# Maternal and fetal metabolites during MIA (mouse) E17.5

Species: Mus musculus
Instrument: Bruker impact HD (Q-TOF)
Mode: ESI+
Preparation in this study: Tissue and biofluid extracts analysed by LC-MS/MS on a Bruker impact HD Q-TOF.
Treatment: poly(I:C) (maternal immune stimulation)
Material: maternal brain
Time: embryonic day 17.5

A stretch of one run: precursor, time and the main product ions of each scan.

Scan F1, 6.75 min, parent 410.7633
MZ,int
93.070,8.70
97.054,8.70
105.000,10.37
167.976,8.70
170.990,10.37
195.063,9.03
204.071,8.70
210.052,10.03
216.974,9.70
217.077,16.05
217.108,8.70
223.959,8.70
255.092,9.03
312.764,12.04
331.222,13.71
336.206,9.36
343.085,10.37
343.192,100.00
344.201,14.72
345.150,13.71
345.198,12.71
361.206,66.55
362.202,17.05
371.234,10.03
390.263,9.70
391.320,14.38
408.258,9.03
410.762,50.49

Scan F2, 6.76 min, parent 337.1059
MZ,int
95.087,9.48
104.080,10.42
118.109,7.58
136.883,12.79
151.104,9.48
172.953,11.38
173.047,5.69
178.069,15.16
184.023,18.96
200.991,9.48
213.051,18.01
214.975,11.85
232.872,10.42
233.123,11.85
241.059,12.79
243.110,10.90
252.959,17.54
261.936,14.22
270.950,9.00
278.932,9.00
283.203,7.58
286.005,9.95
308.674,9.00
321.271,9.95
337.105,100.00

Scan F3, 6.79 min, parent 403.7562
MZ,int
81.071,7.92
123.116,8.68
172.952,13.96
176.044,9.06
210.948,10.57
212.972,11.32
228.977,7.92
232.863,10.19
243.132,8.30
278.162,11.32
331.218,15.10
333.234,10.94
334.259,12.45
337.209,11.32
343.197,39.99
344.197,18.87
345.185,11.70
361.128,9.44
361.206,54.35
367.200,16.60
376.276,12.45
381.241,9.06
382.216,8.30
386.769,8.68
395.766,10.94
395.801,10.94
397.237,9.44
403.759,100.00

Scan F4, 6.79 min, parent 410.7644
MZ,int
83.088,8.15
109.104,7.87
111.985,6.74
124.998,13.21
145.099,7.87
184.078,16.30
190.967,12.08
199.060,6.74
203.099,8.15
221.213,6.46
225.952,7.03
226.943,9.55
251.103,7.59
265.145,8.99
313.210,12.36
325.170,6.74
331.210,16.02
336.237,7.03
343.194,100.00
344.201,26.68
349.359,7.59
357.123,6.46
359.238,8.99
361.204,48.32
362.216,19.67
391.765,6.74
408.262,18.54
410.764,68.55

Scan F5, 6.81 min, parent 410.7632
MZ,int
86.094,8.94
109.102,10.93
129.063,9.94
136.937,8.94
163.018,16.55
170.996,18.21
173.009,9.27
189.042,9.27
244.147,10.60
295.077,13.24
296.942,11.59
308.125,9.94
310.005,9.27
331.215,34.77
332.209,9.94
339.184,15.89
339.224,16.88
343.193,100.00
344.197,20.20
349.022,9.60
357.229,11.92
361.204,97.36
362.211,9.94
363.214,9.94
367.203,13.57
368.198,20.20
373.696,12.59
410.764,89.75

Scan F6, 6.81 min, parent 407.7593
MZ,int
86.096,26.34
119.032,15.62
145.030,13.39
164.016,11.61
184.083,16.08
184.947,12.05
187.151,15.62
231.952,10.27
294.124,10.27
295.192,14.73
299.189,10.71
299.222,11.16
313.214,22.77
331.220,59.81
337.193,11.16
343.114,10.71
343.197,100.00
344.194,21.88
351.101,18.75
353.188,12.50
361.205,74.56
367.202,41.97
385.248,16.97
386.767,13.39
391.294,10.71
395.712,10.71
395.779,12.95
396.279,30.35

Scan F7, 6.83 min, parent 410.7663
MZ,int
82.072,9.97
86.098,23.27
87.101,11.91
125.000,14.12
169.016,8.31
172.107,13.29
181.029,13.29
184.073,13.85
247.795,10.25
279.138,10.25
294.325,8.86
313.196,13.29
331.233,9.97
335.211,9.14
339.223,9.14
343.193,100.00
344.201,21.89
345.179,8.86
350.079,11.08
361.208,32.96
362.210,11.36
367.199,16.35
368.195,9.69
370.141,9.69
373.790,9.42
381.234,11.36
408.767,13.57
410.762,30.20

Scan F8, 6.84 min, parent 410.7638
MZ,int
86.099,20.36
125.002,13.67
147.049,7.90
158.023,7.90
163.013,12.46
167.034,7.60
184.074,20.36
230.081,11.55
250.119,10.64
263.058,9.42
275.123,7.90
283.263,7.60
320.199,10.03
331.211,28.27
331.906,7.90
334.210,8.81
341.221,13.98
342.860,7.60
343.194,100.00
344.201,37.70
361.207,44.68
362.199,17.63
367.193,7.60
368.195,23.71
369.163,9.12
381.754,11.25
408.771,7.90
410.761,74.46

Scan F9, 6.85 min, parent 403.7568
MZ,int
81.068,9.95
117.961,9.95
136.929,22.17
163.069,14.48
180.944,9.05
190.960,17.20
192.957,25.34
212.953,16.28
216.001,12.22
228.975,18.10
232.990,9.50
237.077,9.50
242.104,10.41
289.192,13.12
322.880,10.86
325.833,11.77
331.215,11.31
343.192,52.93
345.221,10.41
354.195,12.22
360.195,25.78
361.220,46.61
367.074,9.50
367.199,13.57
370.952,13.57
389.203,11.77
390.023,12.67
403.759,100.00

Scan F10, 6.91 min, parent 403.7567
MZ,int
91.047,10.80
119.088,14.09
172.949,23.47
173.146,12.67
185.080,14.55
197.982,13.15
199.110,14.09
201.876,21.13
203.145,17.83
232.970,11.74
241.107,15.49
268.101,15.03
295.176,15.49
322.848,11.74
335.217,17.37
343.191,54.93
353.167,11.74
361.208,15.49
367.192,38.04
381.749,11.74
382.243,11.27
384.198,11.74
385.315,11.74
386.765,11.74
390.075,13.61
401.269,19.71
401.343,13.15
403.759,100.00

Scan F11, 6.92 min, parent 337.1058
MZ,int
131.085,7.89
157.017,10.20
204.021,9.54
233.075,7.89
238.948,7.57
271.207,7.89
274.134,4.93
280.751,16.11
282.084,6.25
313.308,5.26
322.838,7.57
332.932,5.92
335.119,6.58
335.170,5.92
335.301,11.18
337.108,100.00

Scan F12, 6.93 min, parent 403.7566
MZ,int
79.056,11.37
184.074,12.55
189.972,12.55
194.970,11.37
219.028,12.55
228.979,17.65
234.988,10.59
245.158,11.77
254.179,12.16
292.967,14.12
295.195,14.51
307.869,12.16
331.079,12.94
343.197,79.98
344.199,31.76
345.209,20.79
361.205,65.87
363.128,13.33
367.196,10.98
375.772,9.80
384.215,11.77
384.710,9.80
385.281,9.80
386.239,10.98
400.951,13.33
401.264,21.18
401.343,16.47
403.760,100.00

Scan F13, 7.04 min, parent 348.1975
MZ,int
117.068,4.14
136.065,6.27
140.894,2.89
162.145,2.89
163.146,3.26
164.121,3.01
203.143,5.65
211.004,2.64
219.177,50.29
220.178,13.81
221.181,2.64
247.014,3.51
259.190,3.01
275.094,2.89
281.136,3.01
291.130,2.64
293.103,3.01
297.098,3.14
307.260,3.39
317.144,3.89
319.134,3.26
323.870,3.39
327.181,2.89
335.155,20.83
335.306,4.39
336.163,5.15
337.161,4.89
348.195,100.00

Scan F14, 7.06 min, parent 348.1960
MZ,int
83.065,5.22
133.099,3.96
146.106,5.58
153.005,4.50
163.109,3.96
185.134,4.14
203.145,13.88
205.127,3.96
208.938,4.14
211.048,5.04
219.176,79.10
220.183,4.14
227.123,6.12
236.110,5.58
244.168,5.94
245.120,5.94
251.114,3.96
281.133,3.96
281.152,4.32
297.098,7.21
303.163,3.96
307.225,3.96
324.087,4.86
329.273,4.14
335.040,5.04
335.149,24.87
342.999,5.22
348.198,100.00

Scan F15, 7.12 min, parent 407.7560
MZ,int
85.067,13.79
86.091,18.10
87.101,12.07
123.115,16.38
124.996,15.09
159.036,12.93
184.087,16.38
185.074,15.09
193.052,13.79
205.793,14.66
211.068,12.93
216.979,16.38
242.079,13.37
265.246,14.66
313.209,29.74
317.000,14.22
331.217,47.85
343.198,100.00
344.203,15.94
360.969,13.79
361.201,95.70
362.208,21.98
367.196,52.59
367.267,15.94
386.261,15.52
396.285,12.50
404.801,16.38
407.755,62.94

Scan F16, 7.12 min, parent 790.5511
MZ,int
91.055,2.27
98.987,2.57
125.000,4.71
164.010,3.60
184.074,100.00
185.077,5.57
203.176,2.19
262.252,4.16
339.286,3.21
366.140,3.56
367.197,2.91
603.535,8.91
604.537,11.91
605.543,14.78
606.557,12.51
649.507,4.50
650.531,2.53
651.529,7.58
652.533,3.56
654.545,2.53
747.503,2.14
782.571,2.14
786.597,18.98
787.534,3.56
787.602,24.46
788.526,5.36
788.619,16.92
790.546,13.16

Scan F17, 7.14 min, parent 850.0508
MZ,int
181.030,8.22
184.074,21.37
248.010,7.40
270.280,6.57
287.961,12.88
311.134,7.40
317.942,12.60
339.063,7.40
463.947,11.51
464.759,7.67
478.329,7.67
535.310,9.04
599.513,13.43
614.241,6.85
673.914,7.67
693.985,7.12
696.383,6.85
753.615,8.76
754.830,8.22
776.872,12.88
782.568,7.95
790.532,9.31
807.515,20.54
807.997,100.00
809.028,15.61
815.509,9.59
835.994,7.67
850.044,39.18

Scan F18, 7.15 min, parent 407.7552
MZ,int
86.094,7.65
95.079,8.50
109.098,9.91
153.024,7.37
154.946,6.80
163.014,12.18
166.068,7.93
172.961,9.91
184.069,8.50
185.049,10.20
193.074,7.93
283.907,11.90
288.069,12.74
311.186,9.63
332.220,11.33
343.195,100.00
344.198,26.34
361.175,13.32
361.205,39.09
362.208,18.70
367.198,27.49
368.207,9.63
385.208,11.61
385.759,7.08
385.811,7.65
386.760,7.93
396.275,8.50
399.333,9.91

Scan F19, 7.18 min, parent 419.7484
MZ,int
124.999,36.72
164.994,20.31
169.025,25.78
174.967,20.31
181.021,28.91
184.073,45.31
191.036,19.53
200.028,17.97
208.023,21.88
229.039,17.97
293.085,23.44
293.106,21.88
311.109,26.56
329.168,18.75
339.216,100.00
340.219,33.59
347.168,17.97
357.228,21.88
361.171,32.03
367.201,40.62
372.953,25.00
398.789,25.00
399.774,50.78
400.192,23.44
400.275,17.97
400.773,25.00
401.287,19.53
408.739,21.88

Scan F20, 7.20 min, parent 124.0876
MZ,int
115.965,30.09
124.089,100.00

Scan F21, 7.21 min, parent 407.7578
MZ,int
85.099,9.54
124.996,26.71
161.969,11.07
163.015,16.03
187.156,10.69
197.063,9.54
206.973,9.92
209.023,9.54
233.857,13.35
284.168,12.98
313.204,43.90
331.079,12.60
331.223,16.80
335.143,9.92
343.199,100.00
361.203,72.90
367.195,28.25
367.251,11.83
383.232,11.83
384.254,12.21
385.210,13.75
386.754,23.67
394.765,16.80
395.758,11.07
396.774,10.69
404.772,9.92
405.210,11.45
407.756,43.14

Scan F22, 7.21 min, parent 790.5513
MZ,int
125.001,5.28
164.008,7.50
184.074,100.00
185.076,8.44
186.074,2.40
204.083,2.31
313.272,3.11
341.307,3.49
352.287,3.11
366.138,3.02
385.283,3.39
526.334,3.16
603.535,4.76
604.546,5.33
605.552,10.89
606.548,3.11
647.865,2.78
649.518,3.34
650.507,2.26
651.528,8.67
652.543,2.31
786.610,12.96
787.555,3.96
787.606,23.00
788.040,3.25
788.551,4.71
788.614,17.02
790.546,18.57

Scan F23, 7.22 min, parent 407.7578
MZ,int
86.095,25.83
91.053,15.97
95.088,24.41
97.097,14.09
123.113,15.97
128.090,13.61
132.074,14.09
163.019,17.37
213.179,19.71
230.996,14.09
275.183,21.59
293.006,18.77
312.240,15.03
331.219,80.27
343.199,100.00
344.199,34.74
361.208,73.24
362.204,26.29
365.208,16.43
367.194,44.60
385.139,13.61
385.274,15.97
385.302,21.59
390.999,14.09
395.762,18.77
405.297,14.09
405.336,22.07
407.753,57.28

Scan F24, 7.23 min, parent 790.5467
MZ,int
86.097,4.47
125.003,3.79
164.007,2.17
184.075,100.00
185.079,6.65
186.078,4.59
204.098,1.69
265.253,2.66
292.099,2.05
306.277,2.01
341.311,1.69
352.288,2.05
366.144,3.26
576.580,1.73
603.533,7.17
604.544,2.58
605.549,15.22
606.558,3.50
649.519,4.11
651.532,6.68
652.536,3.83
653.562,1.89
747.494,5.52
782.570,1.89
786.605,11.96
787.469,1.93
787.603,21.63
788.609,15.31

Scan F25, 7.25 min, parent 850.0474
MZ,int
184.077,11.90
185.129,9.28
221.071,8.81
325.158,6.90
359.935,8.57
365.167,9.76
367.201,14.28
387.247,7.14
390.894,7.14
495.248,7.38
543.962,8.57
551.494,8.09
563.984,7.62
628.894,6.90
636.291,8.57
661.238,6.90
693.979,9.05
774.606,9.28
782.568,8.09
807.935,11.66
807.997,100.00
808.992,19.04
809.980,11.90
814.527,12.38
847.467,6.90
848.505,7.38
848.535,7.86
850.059,30.47

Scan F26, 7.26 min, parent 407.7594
MZ,int
86.098,8.73
125.001,10.71
128.060,8.73
133.035,7.89
136.931,9.58
141.006,8.17
159.040,7.89
195.077,10.99
197.984,8.45
205.022,9.01
215.067,11.27
216.981,13.53
242.087,9.01
267.270,9.86
331.222,14.65
343.199,100.00
344.192,12.12
355.844,12.95
361.175,13.81
361.207,40.55
362.217,15.21
367.193,55.47
368.190,8.73
369.211,9.30
394.756,10.42
396.764,20.85
398.756,9.86
407.756,32.67

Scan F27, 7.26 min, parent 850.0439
MZ,int
102.991,7.69
179.969,6.34
184.071,17.42
215.997,6.56
319.935,7.92
329.204,6.34
343.204,6.34
356.115,7.24
396.099,6.11
421.846,7.69
478.332,12.45
484.228,6.34
484.303,6.11
485.308,6.11
544.376,7.01
563.985,8.14
584.158,7.01
651.549,7.24
675.979,25.78
790.566,7.01
801.499,6.34
807.878,13.81
808.002,100.00
808.998,23.07
815.508,7.92
847.502,7.92
847.600,8.14
848.485,7.46

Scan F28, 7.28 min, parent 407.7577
MZ,int
86.078,12.26
91.055,12.26
99.986,10.35
154.941,9.58
166.071,9.58
167.032,11.11
170.993,9.58
181.049,9.96
184.080,9.96
190.965,9.58
205.123,13.02
253.081,9.58
269.023,13.79
272.012,9.20
276.049,10.73
289.263,12.65
313.203,14.56
331.217,13.79
343.192,100.00
344.187,10.35
361.206,69.73
362.203,18.01
367.190,66.65
368.200,13.02
385.219,9.96
395.785,21.07
405.320,10.35
405.783,10.73

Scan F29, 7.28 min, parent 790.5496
MZ,int
109.101,2.42
124.999,3.85
164.009,4.84
166.069,1.66
184.074,100.00
185.079,10.35
186.078,6.67
204.197,1.84
323.290,1.84
343.196,1.70
478.340,2.06
603.534,9.41
604.544,5.64
605.553,16.21
606.554,9.36
628.535,1.79
649.516,2.78
650.532,1.79
651.535,4.97
652.537,2.96
756.674,1.79
771.454,2.06
783.576,2.55
786.602,17.69
787.609,12.77
788.547,5.02
788.612,15.62
790.542,11.69

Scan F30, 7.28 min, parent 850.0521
MZ,int
132.090,7.93
184.066,14.03
197.980,8.23
255.822,12.50
334.898,12.50
343.191,13.11
345.262,8.23
385.272,14.03
432.693,12.19
504.347,9.45
538.276,8.23
540.177,8.23
594.018,12.19
627.529,9.15
649.569,8.54
655.969,8.54
686.607,9.75
688.564,9.15
760.376,10.97
781.531,11.89
808.006,100.00
808.993,15.55
814.520,21.34
815.504,14.33
836.486,8.54
842.842,9.45
848.493,10.06
850.054,55.47

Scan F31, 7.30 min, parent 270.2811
MZ,int
85.098,6.57
137.043,13.70
189.046,4.93
213.081,5.21
242.189,7.40
270.282,100.00

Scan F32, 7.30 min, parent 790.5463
MZ,int
86.101,3.39
124.999,2.44
137.135,2.31
164.007,2.13
184.074,100.00
185.077,11.27
186.076,4.87
339.297,3.44
341.304,3.00
403.763,2.48
504.357,2.26
603.538,4.70
604.547,4.22
605.556,15.84
606.549,5.53
628.546,3.79
649.470,3.13
649.512,3.39
650.515,2.83
651.534,9.09
652.536,3.35
654.567,2.35
747.495,3.79
786.601,15.71
787.606,22.75
788.538,5.22
788.613,17.49
790.558,11.79

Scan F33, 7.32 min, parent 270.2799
MZ,int
77.004,72.20
93.071,77.77
147.102,58.33
228.900,44.43
228.975,72.20
248.022,61.11
268.264,100.00

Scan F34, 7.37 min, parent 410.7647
MZ,int
97.104,6.65
109.101,7.91
110.996,11.08
113.095,7.59
166.059,6.65
181.059,6.96
187.026,6.33
189.045,10.76
197.797,9.18
230.055,9.81
274.095,8.23
284.843,8.86
297.932,7.28
322.167,8.23
331.211,14.25
339.181,8.23
339.225,7.91
342.723,11.08
343.195,100.00
344.194,6.33
358.258,6.33
361.202,44.63
362.209,11.08
367.186,8.54
381.225,9.49
408.308,7.59
408.775,7.59
410.760,34.18

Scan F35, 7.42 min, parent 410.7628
MZ,int
86.097,6.15
98.086,7.09
140.077,7.56
151.050,8.28
154.948,6.62
161.057,6.62
164.995,6.15
181.023,9.45
213.133,6.38
215.049,5.91
232.744,7.80
264.272,9.22
311.220,12.29
331.212,13.71
339.221,9.69
343.197,100.00
343.335,9.45
347.187,6.38
354.164,6.15
361.204,59.33
362.202,8.75
368.194,14.89
368.804,6.15
384.211,7.56
387.054,8.98
393.240,6.38
409.236,6.15
410.765,58.15

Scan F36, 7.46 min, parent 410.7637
MZ,int
117.069,12.08
123.116,11.25
124.998,18.75
127.112,12.50
140.088,14.17
163.013,21.25
184.070,15.00
230.999,12.92
242.057,14.17
264.270,11.25
313.206,28.34
328.174,12.08
331.224,26.25
339.222,16.25
343.196,100.00
344.199,45.83
357.227,17.08
361.202,62.06
362.215,25.00
365.191,17.50
367.195,16.25
369.190,18.33
391.271,13.75
392.793,16.66
394.756,13.33
407.753,12.92
408.257,25.83
410.768,42.50

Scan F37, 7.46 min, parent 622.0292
MZ,int
151.006,2.22
151.039,2.50
207.979,2.59
225.959,2.78
243.941,4.17
245.071,3.43
249.904,2.87
265.273,2.50
269.937,3.24
269.965,2.96
289.943,6.30
292.947,2.69
311.948,4.91
331.941,2.69
358.876,3.89
376.655,2.31
415.969,4.26
455.992,4.72
456.996,2.78
476.016,4.91
494.732,2.31
495.188,2.41
540.001,11.02
558.010,4.17
576.789,2.41
600.508,2.87
619.364,6.85
622.030,100.00

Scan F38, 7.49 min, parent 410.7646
MZ,int
86.094,12.05
119.093,8.04
124.087,5.91
136.930,5.91
154.949,5.91
163.011,13.71
181.025,7.56
183.102,9.22
184.065,9.45
205.014,6.15
216.978,6.85
220.969,6.85
229.039,6.15
283.146,8.75
286.004,6.85
343.198,100.00
344.198,13.24
346.885,5.91
347.026,5.91
352.078,6.15
353.898,5.91
361.205,45.87
368.205,10.88
388.057,6.15
391.782,5.91
394.751,7.80
408.259,11.11
408.755,7.09

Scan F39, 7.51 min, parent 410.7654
MZ,int
83.083,11.07
117.068,12.26
153.022,16.99
163.016,39.53
166.007,11.86
208.110,11.07
224.104,11.86
224.140,14.23
255.207,12.26
283.271,11.07
313.180,11.46
313.208,13.05
314.207,14.23
333.170,15.42
341.180,11.46
343.194,98.05
344.202,28.47
357.163,11.86
359.168,11.46
361.210,100.00
367.192,19.76
373.260,11.86
381.752,12.65
385.213,15.42
408.207,12.65
408.350,18.18
408.760,13.05
410.766,91.70

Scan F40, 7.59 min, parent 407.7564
MZ,int
83.086,15.50
154.940,13.00
155.021,16.00
195.070,14.00
198.969,12.00
199.029,21.00
207.073,11.00
210.972,12.00
239.041,13.00
253.105,14.50
303.157,11.00
311.190,15.00
313.209,13.50
328.807,14.00
331.220,27.49
339.160,14.00
339.207,13.50
343.197,100.00
347.190,15.50
347.220,20.50
361.203,50.00
361.320,11.50
371.194,12.50
375.776,16.50
385.763,16.00
394.758,35.01
405.278,12.00
407.762,37.99

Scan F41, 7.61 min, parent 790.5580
MZ,int
86.098,3.05
109.103,2.49
115.057,1.64
120.971,1.86
125.000,4.72
184.074,100.00
185.077,11.79
186.079,3.27
339.288,4.02
352.283,2.94
478.325,1.67
547.320,1.56
603.532,7.70
604.517,3.42
605.550,18.08
606.560,8.52
607.547,2.46
627.526,1.79
649.509,4.95
651.535,4.76
653.546,1.86
786.414,1.60
786.600,18.60
787.607,25.00
788.049,2.90
788.534,6.55
788.620,16.66
790.551,18.33

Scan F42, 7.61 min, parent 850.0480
MZ,int
85.104,11.24
87.042,10.06
131.990,9.17
146.975,10.65
166.998,9.17
275.973,8.87
297.166,8.87
306.159,7.99
319.936,11.24
326.039,9.77
431.957,11.54
518.510,11.24
534.273,8.28
561.264,8.28
561.572,7.40
563.945,10.36
579.784,7.40
603.329,10.06
610.485,10.95
675.981,21.30
743.286,8.58
791.941,8.58
807.999,100.00
809.005,27.81
827.008,8.87
846.559,11.83
848.521,7.40
850.036,42.90

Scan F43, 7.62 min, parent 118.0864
MZ,int
106.111,8.31
118.088,100.00

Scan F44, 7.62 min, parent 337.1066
MZ,int
125.128,8.92
131.001,11.63
136.087,8.53
136.980,9.69
179.088,9.30
188.997,10.47
225.030,7.37
270.885,6.98
273.920,6.20
286.948,10.47
321.312,6.20
328.841,18.99
331.211,7.75
337.108,100.00

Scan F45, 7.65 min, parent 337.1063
MZ,int
114.092,4.77
135.115,5.53
151.066,6.28
153.022,4.52
179.180,5.28
186.991,6.28
246.977,6.03
283.107,4.27
284.966,5.78
288.859,6.28
291.868,4.52
291.985,3.52
318.127,6.78
327.830,3.52
335.225,18.09
337.109,100.00

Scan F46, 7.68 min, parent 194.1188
MZ,int
124.059,10.87
133.031,17.40
135.042,9.78
147.003,11.23
149.164,4.71
151.939,6.52
152.082,9.06
152.935,9.78
154.932,7.97
194.122,100.00

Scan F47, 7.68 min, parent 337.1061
MZ,int
111.120,6.52
119.090,11.61
121.100,6.23
154.094,6.52
159.971,7.37
189.006,8.22
290.857,10.20
296.324,5.67
303.314,7.65
308.864,5.95
310.850,6.52
321.268,7.37
335.171,9.63
335.202,5.10
335.336,4.53
337.105,100.00

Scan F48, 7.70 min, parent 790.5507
MZ,int
117.071,1.40
120.967,1.42
125.000,3.02
135.121,1.81
164.007,1.95
184.074,100.00
185.078,9.27
204.089,1.14
267.269,1.12
292.308,1.56
341.301,1.09
352.301,1.17
385.274,1.65
512.795,1.06
526.356,1.03
603.529,5.61
604.541,3.66
605.550,16.89
606.554,7.12
607.563,2.09
649.514,1.84
651.537,2.68
654.562,1.20
786.602,12.23
787.466,1.37
787.604,17.22
788.611,12.93
790.557,6.76

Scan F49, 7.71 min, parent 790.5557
MZ,int
124.998,3.66
135.117,1.77
164.007,2.24
184.074,100.00
185.077,7.51
186.080,1.77
292.310,1.70
341.304,2.81
348.653,1.45
352.284,1.70
367.200,2.08
577.585,1.99
603.536,6.81
604.545,4.07
605.470,1.54
605.551,19.64
606.553,6.02
607.562,2.90
649.535,1.83
651.534,4.45
652.534,2.14
654.541,1.51
747.487,2.46
786.593,11.86
787.608,14.72
788.539,3.15
788.613,15.95
790.559,8.23

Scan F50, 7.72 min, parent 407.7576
MZ,int
124.999,38.53
163.002,27.53
164.036,23.86
167.013,22.93
181.028,29.36
184.072,22.93
211.980,30.27
273.703,25.69
298.936,28.44
314.213,22.93
326.185,31.20
329.199,66.06
331.212,39.46
332.222,32.10
332.743,26.60
343.194,95.44
343.261,38.53
344.201,30.27
349.184,22.93
361.208,100.00
361.679,32.10
362.346,28.44
365.259,23.86
367.198,74.29
368.389,27.53
386.260,36.68
387.731,25.69
394.758,24.77

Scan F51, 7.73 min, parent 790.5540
MZ,int
86.097,3.12
98.985,2.01
124.996,2.51
184.011,2.28
184.074,100.00
185.040,1.97
185.077,11.04
265.254,1.90
267.268,1.80
274.094,1.50
292.307,1.80
343.198,2.72
366.140,1.73
478.325,1.53
479.332,1.53
603.535,7.20
604.542,6.42
605.546,18.62
606.550,6.25
651.540,5.91
652.536,1.83
653.544,4.08
786.606,18.90
787.472,2.51
787.601,22.08
788.479,1.56
788.548,3.26
788.615,16.96
